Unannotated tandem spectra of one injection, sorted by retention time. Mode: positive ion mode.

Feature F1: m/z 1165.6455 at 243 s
172.1333 11
222.1099 11
240.1201 8
294.1311 27
312.1412 61
321.1416 9
335.1575 25
349.1733 9
393.1992 16
407.2154 18
411.2098 40
412.2139 7
421.1958 15
511.2618 31
534.2783 12
610.3304 25
611.3359 10
682.3503 17
705.3698 9
781.4213 17
782.4238 8
1165.6444 100

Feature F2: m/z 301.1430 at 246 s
81.0712 39
83.0868 29
93.0708 10
95.0870 39
97.1027 33
109.1029 40
111.1181 9
113.0600 100
120.0819 11
121.1018 9
123.1183 30
135.1179 11
137.1339 9
145.1026 10
149.1342 11
201.1659 10
239.2025 14
257.2289 13
261.1263 9
283.2072 11
283.2672 30
285.2261 32

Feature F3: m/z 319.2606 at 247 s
81.0712 18
85.0660 10
87.0454 19
95.0869 28
97.1023 8
105.0712 7
107.0867 9
109.1027 19
113.0600 100
114.0647 18
121.1026 19
123.1178 10
135.1177 8
149.0251 17
161.1342 7
163.1492 8
184.8889 64
261.1880 9
275.2031 7
275.2383 9
301.2198 8
303.2719 6

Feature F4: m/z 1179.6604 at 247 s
144.1038 8
212.0892 13
222.0736 18
294.1308 22
308.1461 23
312.1413 24
321.1417 27
326.1562 13
363.1884 16
393.1993 10
407.2139 13
411.2095 29
421.1913 8
425.2242 14
483.2309 52
484.2364 9
497.2461 22
534.2757 16
582.2992 25
596.3164 9
795.4365 9
1179.6606 100

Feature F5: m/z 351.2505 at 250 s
80.9483 30
81.0712 26
83.0869 12
90.9770 32
93.0711 9
95.0869 35
97.1024 9
107.0868 12
109.1027 21
121.1026 16
123.1184 14
135.1182 10
137.1341 10
149.1341 9
158.9662 15
163.1490 5
216.9246 5
305.2125 10
305.2505 22
333.2823 5
335.2932 54
351.2555 100

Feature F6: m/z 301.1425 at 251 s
81.0712 16
83.0868 20
85.0660 4
90.9779 14
93.0715 5
95.0869 20
97.1024 7
107.0865 5
109.1023 14
113.0613 56
120.0816 4
123.1182 7
151.1139 5
221.1931 6
235.0579 7
239.1659 4
239.2026 12
246.2320 4
283.2084 5
283.2675 13
285.2260 7
301.1424 100

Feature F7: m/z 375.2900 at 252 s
81.0710 3
87.0454 7
90.9777 4
95.0866 4
317.7080 2
331.2661 3
333.2810 3
359.2990 2
375.2867 100

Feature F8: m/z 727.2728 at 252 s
90.9771 18
659.1326 3
659.2865 100
660.2897 49
661.2947 6
727.2729 3

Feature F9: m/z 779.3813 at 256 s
89.0607 1
580.2708 1
608.2773 1
680.3196 1
707.3210 3
708.3370 2
735.3667 2
736.3693 1
779.3820 100

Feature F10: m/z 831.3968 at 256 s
89.0610 6
234.0747 16
262.1022 14
294.1345 2
321.1465 2
393.2034 3
421.2022 4
433.1908 21
434.2037 3
520.2716 2
521.2705 2
592.2895 2
604.2816 25
605.2981 7
632.3077 10
633.3208 3
645.6063 2
664.3487 2
691.3610 2
763.4086 100
764.4136 49
765.4277 10

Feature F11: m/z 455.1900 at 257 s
81.0712 1
87.0450 1
95.0866 1
124.9385 1
158.0843 1
166.0873 1
172.0988 2
184.8885 5
216.1274 1
252.8760 4
341.2728 1
387.2545 1
437.2065 4
438.2124 1
455.1881 100

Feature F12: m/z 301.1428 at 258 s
81.0708 11
83.0867 8
88.0205 4
88.0769 5
89.0609 7
93.0713 5
95.0869 17
97.1022 4
107.0868 4
109.1025 12
113.0600 69
121.1023 5
123.1180 4
135.1183 5
149.1338 5
173.1346 4
239.2028 8
256.1457 4
261.1276 7
283.2069 5
283.2680 4
301.1424 100

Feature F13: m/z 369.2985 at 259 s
81.0713 6
83.0869 4
85.0659 2
86.0974 2
90.9780 2
91.0585 2
95.0859 9
97.1019 3
109.1028 5
123.1179 3
135.1182 2
137.1340 2
147.1175 3
184.8907 3
317.2857 2
327.2351 4
328.2381 4
329.2128 2
333.2826 2
335.2937 12
353.3087 3
369.2987 100

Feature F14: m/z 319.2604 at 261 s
81.0709 6
83.0867 4
85.1022 3
87.0451 7
89.0611 13
95.0870 12
107.0715 10
107.0864 4
109.1027 13
113.0600 58
114.0647 13
121.1023 4
123.1178 5
135.1183 4
149.1341 5
182.8952 4
184.8888 100
252.8803 13
275.2000 5
279.1601 4
301.2208 5
303.2383 3

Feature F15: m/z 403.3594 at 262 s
81.0708 9
83.0867 9
87.0454 20
90.9777 6
93.0707 5
95.0869 25
107.0869 9
109.1021 8
119.0864 6
120.0808 100
121.1024 7
123.1176 6
129.0196 18
135.1184 9
147.1175 7
159.1184 8
166.0884 91
201.1667 5
359.2972 20
367.3421 21
385.3472 52
386.3522 10

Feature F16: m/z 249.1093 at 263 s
81.0710 24
83.0253 5
86.0610 11
87.0454 32
90.9779 25
95.0865 11
107.0867 5
109.1022 23
119.0868 9
121.1026 8
123.1177 9
124.0877 10
135.1179 6
137.1339 7
158.0822 6
182.8958 9
203.8836 5
249.1087 100

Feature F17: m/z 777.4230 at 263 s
81.0711 2
84.0933 2
87.0398 2
87.0449 3
89.0607 3
109.0293 2
109.1018 2
133.0873 2
181.1727 2
194.0854 3
210.8815 2
224.8338 2
229.1826 4
299.2607 3
302.0446 2
308.1505 4
321.1458 5
421.1987 4
435.2164 4
520.2686 2
678.3726 2
777.4239 100

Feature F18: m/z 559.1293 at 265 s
89.0602 2
90.9778 8
284.7702 2
387.8193 2
519.2719 14
559.1304 100

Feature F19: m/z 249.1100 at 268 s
81.0713 45
83.0863 9
86.0612 22
87.0446 86
90.9782 43
93.0710 12
95.0869 57
97.0659 10
97.1024 9
109.1023 37
111.0815 10
121.1020 14
123.1183 12
134.0341 54
139.1129 17
171.1145 12
173.9114 10
231.2124 13
249.1128 100

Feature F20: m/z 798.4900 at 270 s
144.1037 100
172.0971 72
172.1328 78
184.0732 38
186.1490 65
200.1314 25
214.1460 21
234.0740 32
272.1529 27
286.1690 21
343.2217 75
344.2317 12
357.2371 63
371.2241 33
385.2397 34
447.2141 12
514.3206 33
528.3364 28
618.2997 15
646.3387 22
727.4458 51
728.4611 12

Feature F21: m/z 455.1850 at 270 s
81.0709 1
87.0454 2
90.9779 1
95.0867 2
97.1021 1
108.9707 1
109.1025 1
124.9382 1
184.8888 14
234.2065 1
252.8761 9
301.1468 1
320.8635 4
341.2746 1
413.2692 1
414.2722 1
415.2826 1
437.2033 4
455.1880 100

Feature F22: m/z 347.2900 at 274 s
81.0712 82
82.0691 22
83.0866 24
85.0659 24
85.1021 21
86.0608 25
87.0450 67
90.9774 58
93.0714 30
95.0870 100
97.1024 23
109.1025 38
121.1018 27
123.1179 42
135.1181 28
174.1301 26
207.1782 26
301.2194 21
303.2008 32
303.2350 89
303.2697 27
311.9880 23

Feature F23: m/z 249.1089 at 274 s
81.0712 54
86.0614 61
87.0455 100
90.9779 52
91.0550 15
95.0867 53
109.1023 16
109.9954 13
121.1021 21
124.0885 24
135.1175 13
164.1721 12
181.9522 13
182.8964 20

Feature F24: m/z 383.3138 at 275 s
81.0712 7
83.0866 2
87.0451 4
93.0707 2
95.0869 8
97.0662 2
97.1024 7
107.0868 2
108.0819 2
109.1027 8
121.1022 3
123.1185 7
135.1177 3
149.1338 2
184.8907 5
308.9056 5
315.1964 8
317.2133 6
336.8958 2
343.2279 8
349.3164 6
383.3135 100

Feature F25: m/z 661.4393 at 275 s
141.0539 2
212.0912 1
240.0861 1
240.1201 9
241.1278 2
312.1083 1
312.1412 18
313.1443 3
365.2118 1
400.2821 3
401.2922 1
411.2090 3
444.3085 2
462.3195 2
463.3250 1
561.3990 2
562.3953 1
661.4391 100

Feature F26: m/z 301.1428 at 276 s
87.0451 8
88.0767 7
90.9778 19
95.0866 18
107.0866 7
109.1028 21
111.0811 4
113.0600 100
121.1020 6
123.1181 7
131.0869 4
133.1024 5
154.8065 4
162.9082 16
184.8913 7
203.1830 5
239.2038 18
256.2670 9
261.1857 8
275.8347 5
283.2100 6
285.2251 5

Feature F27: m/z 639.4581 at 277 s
90.9778 2
144.1038 16
172.1330 100
173.1365 11
184.8902 1
190.1084 1
200.1279 39
201.1315 6
272.1490 11
343.2219 23
344.2328 6
371.2213 1
626.1053 1

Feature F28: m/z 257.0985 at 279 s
80.9491 49
81.0712 30
83.0865 13
85.0659 16
86.0610 11
87.0454 44
90.9780 47
93.0713 10
95.0870 34
97.1023 16
99.0816 9
109.1022 11
111.1178 11
120.9880 16
123.1180 12
130.0876 9
172.0980 27
174.1038 38
212.2370 100
217.0846 33
223.1709 23
241.2198 15

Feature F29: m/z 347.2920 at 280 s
81.0711 62
83.0864 19
87.0451 26
90.9778 59
93.0710 18
95.0870 77
97.1022 17
105.0720 18
107.0866 33
109.1026 68
123.1180 30
133.1026 17
135.1185 25
137.1340 18
173.0696 26
174.1304 70
188.7917 18
251.0873 21
264.1768 17
279.0838 32
303.2008 23
303.2347 100

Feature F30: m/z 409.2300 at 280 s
80.9492 34
81.0712 39
83.0869 29
90.9774 19
95.0858 58
97.1026 29
109.1026 42
116.9732 31
123.1179 14
155.0125 50
173.0121 16
174.9922 40
177.0078 37
189.0056 71
191.0236 15
203.0241 35
343.1870 16
343.2212 79
345.1928 100
347.1932 21
363.2053 57
381.2205 27

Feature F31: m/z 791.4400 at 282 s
184.0730 2
222.0739 4
236.1264 2
308.1464 15
309.1492 3
321.1416 7
363.1893 2
407.2135 7
435.2096 10
436.2184 2
479.2451 2
521.2848 3
534.2789 7
535.2906 2
606.2989 6
607.3135 2
620.3496 3
692.3715 3
705.3675 6
706.3821 2
747.4102 2
791.4400 100

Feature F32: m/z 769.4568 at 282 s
90.9782 15
144.1037 81
158.1188 7
158.9659 16
168.1405 21
172.0965 51
172.1342 5
173.1017 5
186.1486 100
187.1537 12
196.1355 15
214.1472 32
226.9510 32
286.1643 29
339.2327 7
357.2380 96
358.2415 24
385.2336 41
386.2405 7
528.3265 30
529.3419 13
741.4817 11

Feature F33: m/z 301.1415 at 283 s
81.0710 5
83.0868 5
87.0452 7
88.0767 8
90.9778 14
93.0711 5
95.0865 8
97.1024 6
109.1021 6
113.0599 100
123.1177 10
133.1020 5
147.1176 6
162.9078 6
162.9997 6
184.8914 8
203.1817 7
230.2515 5
234.0182 5
239.2026 14
256.2662 7
285.2241 8

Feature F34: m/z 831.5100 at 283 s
87.9930 2
89.0605 3
147.0459 2
312.1453 3
314.0195 2
437.0806 3
578.3024 2
616.6974 3
831.5073 100

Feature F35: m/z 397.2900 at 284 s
81.0713 7
83.0867 8
87.0455 7
90.9778 3
95.0870 8
97.1025 7
109.1025 12
121.1026 3
123.1180 3
135.1185 3
149.1339 2
155.0119 6
162.9994 3
172.0985 2
184.8912 2
188.0932 3
351.1422 3
357.2427 2
363.3244 12
364.3340 3
379.3183 5
397.2917 100

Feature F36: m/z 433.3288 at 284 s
81.0710 3
83.0501 4
83.0865 3
87.0451 4
90.9782 8
95.0864 3
101.0612 4
111.0451 3
127.0767 3
155.0702 51
163.0000 11
173.0827 8
184.8901 4
195.0049 2
217.1103 9
313.2800 13
314.2814 3
387.3253 17
388.3338 10
389.1880 3
389.3009 17
433.3291 100

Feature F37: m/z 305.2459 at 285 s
80.9489 7
81.0710 10
83.0865 7
90.9771 100
91.0556 6
93.0710 8
95.0869 25
97.0660 9
107.0869 6
109.1024 22
123.1183 20
133.1020 10
135.1183 7
147.1184 10
161.1340 6
177.1654 6
187.1499 7
201.1666 27
261.1860 9
269.2307 29
287.2367 50
288.2421 12

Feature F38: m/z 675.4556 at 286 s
90.9778 2
112.0412 1
254.1413 8
326.1573 13
425.2337 2
544.5915 2
675.4544 100

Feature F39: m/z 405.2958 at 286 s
81.0712 8
83.0865 7
87.0454 10
90.9776 4
95.0869 10
97.1027 4
98.9853 4
109.1026 10
123.1179 3
135.0043 4
137.1336 3
155.0104 29
155.0724 12
173.0830 7
184.8907 5
289.8268 2
359.2979 8
360.2982 3
361.2746 4
363.2537 7
389.1861 12
405.2960 100

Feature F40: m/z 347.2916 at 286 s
80.9489 27
81.0710 39
83.0873 21
85.0494 22
87.0454 96
90.9775 61
95.0867 95
101.0608 25
109.1028 46
137.1336 30
168.9466 24
174.1301 94
184.8920 100
194.0987 24
243.2177 25
270.7896 23
301.2196 30
303.1992 39
303.2320 81

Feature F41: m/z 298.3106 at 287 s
81.0711 2
83.0862 3
85.0659 1
87.0452 1
88.0768 1
90.9780 2
95.0870 4
97.1026 3
102.0928 4
109.1019 3
116.1084 2
121.1024 1
123.0925 1
123.1185 2
135.0041 2
149.1340 1
162.9977 9
184.8888 11
185.8920 2
265.2205 2
283.2670 2
298.3104 100

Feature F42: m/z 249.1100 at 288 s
81.0709 19
86.0611 19
87.0445 87
90.9772 67
95.0867 8
101.0611 9
109.1025 9
124.0880 16
125.0916 31
133.9301 9
143.1347 9
171.1136 9
182.8944 56
190.9968 9
249.1129 100

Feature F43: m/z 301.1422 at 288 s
88.0767 5
89.0615 6
90.9781 19
95.0863 12
97.1023 5
102.0930 6
109.1029 7
113.0599 100
114.0644 7
123.1186 5
159.1183 6
162.9080 6
162.9989 8
165.1295 4
173.1342 5
184.8900 10
235.0203 7
239.2046 18
256.2662 8
261.1265 6
265.2175 6
283.2677 8

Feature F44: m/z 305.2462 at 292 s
80.9491 16
87.0449 5
90.9770 100
95.0868 16
107.0866 5
109.1027 17
121.1020 7
123.1181 5
133.1022 7
145.1024 7
147.1178 7
149.1332 5
159.1186 7
161.1338 6
165.1295 4
170.9662 5
185.1351 5
201.1667 18
261.1863 15
269.2306 22
287.2361 45
288.2436 7

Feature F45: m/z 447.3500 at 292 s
87.0452 6
90.9778 17
97.1024 4
120.9674 4
158.9654 4
177.0153 4
184.8887 43
242.8510 8
245.1147 5
252.8785 8
325.8320 4
327.2934 11
401.3429 27
402.3469 4
403.3254 15
442.2658 3
447.3444 100

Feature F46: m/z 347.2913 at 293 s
81.0710 39
83.0870 30
87.0450 46
89.0608 32
90.9778 83
95.0867 44
107.0863 29
109.1024 47
113.0610 29
121.1024 22
138.8353 23
152.8872 22
162.0060 22
173.0699 23
174.1304 84
177.1655 29
184.8915 100
185.8907 23
213.0123 25
301.2209 30
303.1985 43
303.2346 81

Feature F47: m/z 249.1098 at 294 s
79.0552 11
81.0709 12
86.0615 45
87.0445 80
90.9773 78
95.0866 23
109.1022 12
124.0883 18
125.0915 20
182.8945 72
197.1301 10
221.9229 20
249.1130 100

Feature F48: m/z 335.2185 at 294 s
81.0709 48
85.1024 27
87.0454 30
89.0610 71
90.9780 87
93.0709 17
95.0870 100
97.1024 61
109.1020 38
135.1179 25
151.0984 32
158.9664 70
172.0989 23
184.8908 23
186.1138 44
200.8650 60
226.9550 24
268.1208 21
289.1832 23
289.2176 32
291.1610 27
291.1956 52

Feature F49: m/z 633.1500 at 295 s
90.9781 25
91.0585 5
103.1419 1
133.0864 2
158.9662 30
200.0713 1
226.9513 50
297.3288 1
357.0708 2
362.9331 8
475.1430 2
633.1495 100

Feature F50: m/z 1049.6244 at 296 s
347.0976 3
365.1107 9
526.7448 3
1049.6212 100

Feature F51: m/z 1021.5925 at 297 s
103.0832 5
172.1355 22
200.1301 12
512.7395 6
753.3344 6
1021.5898 100

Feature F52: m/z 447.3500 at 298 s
80.9490 2
87.0451 4
90.0296 3
90.9779 7
95.0865 3
109.1021 3
158.9654 2
172.0984 2
175.0357 3
177.0149 2
184.8892 27
195.0053 2
217.0841 3
226.9536 3
242.8502 3
244.8476 3
258.1380 4
327.2953 3
401.3457 12
402.3507 8
403.3247 8
447.3455 100

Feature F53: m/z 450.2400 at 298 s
83.0501 3
85.0660 3
87.0452 3
89.0609 4
90.9777 2
95.0865 3
109.1023 4
111.0386 2
111.0455 11
129.0557 3
133.0872 2
155.0701 100
156.0755 8
173.0832 18
184.8914 7
217.1102 17
315.1895 12
389.1865 7
403.3273 3
404.3286 3
433.2065 90
434.2100 23

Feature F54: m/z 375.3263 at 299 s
81.0708 6
85.0659 2
87.0455 9
90.9781 9
95.0868 9
107.0869 2
109.1022 4
123.1181 6
147.1176 2
200.0809 2
282.2442 2
292.8773 2
311.1061 2
331.2290 6
331.2667 9
331.3038 2
335.1647 2
359.3352 3
375.3300 100

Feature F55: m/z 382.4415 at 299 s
80.9490 3
81.0704 8
83.0866 2
87.0450 4
95.0870 8
97.1025 4
109.1025 5
111.1178 2
121.1024 4
123.1183 5
135.1181 2
184.8916 4
214.2563 5
308.9017 3
315.1911 9
316.1983 4
336.9016 5
341.2121 2
343.2225 21
349.3152 5
367.3604 4
382.4406 100

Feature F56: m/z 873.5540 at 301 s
89.0610 1
179.8735 1
231.9036 1
301.0926 1
329.0883 1
352.9403 1
711.5144 2
722.8268 1
873.5530 100

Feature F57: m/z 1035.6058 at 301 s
87.8979 3
232.7330 3
741.6842 3
756.4026 3
1035.6063 100

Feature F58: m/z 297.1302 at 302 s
81.0712 6
83.0865 4
85.0662 7
85.1023 3
87.0447 11
90.9779 9
95.0869 10
97.1026 6
109.1027 7
121.1022 5
123.0932 5
123.1185 6
135.0030 9
161.0200 3
162.9976 42
173.1022 5
184.8887 49
230.9884 5
251.1296 7
256.2676 6
279.2366 8
297.1305 100

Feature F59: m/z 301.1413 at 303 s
81.0709 5
85.0658 4
85.1022 4
87.0452 5
88.0768 5
90.9772 26
95.0865 9
97.1025 6
106.0663 4
107.0869 4
109.1023 5
113.0600 100
114.0640 7
162.9087 4
162.9996 17
235.0207 5
239.2032 8
256.2660 7
265.8870 4
283.2662 8
285.2220 9
294.1127 4

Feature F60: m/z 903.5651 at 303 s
96.9419 1
741.5176 1
742.5272 1
845.5300 1
903.5638 100

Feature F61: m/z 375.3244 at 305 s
80.9595 1
81.0710 2
87.0454 3
90.9776 2
91.9296 1
95.0866 1
97.1022 1
109.1026 2
135.1181 1
148.9835 1
158.9653 1
259.2090 1
331.2297 1
331.2664 4
335.1650 1
375.3241 100

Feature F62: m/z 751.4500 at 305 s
77.9679 3
87.0457 4
188.7885 3
385.4531 3
396.0686 3
423.8590 3
487.4328 3
522.4095 4
551.1218 3
737.9412 3
751.4517 100

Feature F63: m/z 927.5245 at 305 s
83.0622 2
153.1024 2
172.1877 2
229.1516 2
298.9243 2
645.3593 4
859.5377 100
860.5424 63
861.5658 10

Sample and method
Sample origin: Rothia sp.
MS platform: Q-Exactive
Preparation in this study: Methanol extracts of Rothia isolates analysed by non-targeted LC-MS/MS on a Q-Exactive.
Extract: methanol
Strain: isolate 32
Title: Rothia Isolates
Accession: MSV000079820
